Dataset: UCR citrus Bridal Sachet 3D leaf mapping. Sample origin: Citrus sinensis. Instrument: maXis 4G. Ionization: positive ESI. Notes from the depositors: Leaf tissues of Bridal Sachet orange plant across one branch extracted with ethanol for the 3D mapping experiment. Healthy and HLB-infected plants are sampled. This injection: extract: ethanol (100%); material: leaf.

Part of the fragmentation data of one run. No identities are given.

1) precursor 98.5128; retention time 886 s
strong (>30%): 97.0107 96.0107 87.0049
medium (5-30%): 90.9486 89.0039 88.0248 88.0046 87.0827 82.9970
weak (<5%): 95.0149 77.9988

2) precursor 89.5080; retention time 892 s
strong (>30%): 87.0052
medium (5-30%): 78.0018
weak (<5%): 88.0073 86.0074

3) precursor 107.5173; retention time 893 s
strong (>30%): 95.0125
medium (5-30%): 104.0177 97.9543 96.0103 88.9322 86.0088 82.9961 77.0039

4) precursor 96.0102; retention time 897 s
strong (>30%): 96.0094 87.0052
medium (5-30%): 86.0065 78.0001
weak (<5%): 90.9495 88.0060 87.1176 77.0133

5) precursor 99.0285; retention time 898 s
strong (>30%): 96.0101 87.0055
medium (5-30%): 97.0104 90.9484 89.0024 88.0053 86.0087 78.0021
weak (<5%): 97.0285 95.0120 82.9949 79.0182

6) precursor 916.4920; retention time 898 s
strong (>30%): 789.9960 677.9749 545.9659
medium (5-30%): 829.8932 807.9960 790.9986 782.8992 771.0153 699.0539 679.9473 678.9714 658.9772 566.9511 565.9620 563.9639 543.9507 529.9016 523.9561 472.9456 453.9492 433.9509 431.9580 342.9215 321.9283 247.9296 236.9583 231.9389 226.8924

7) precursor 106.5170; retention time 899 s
strong (>30%): 87.0052
medium (5-30%): 99.0130 98.0107 97.0100 96.0105 86.0105 77.9997
weak (<5%): 105.0155 99.9471 95.0323 95.0125 90.9454 88.0017

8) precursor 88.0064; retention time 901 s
strong (>30%): 86.0008 84.9524 78.0001
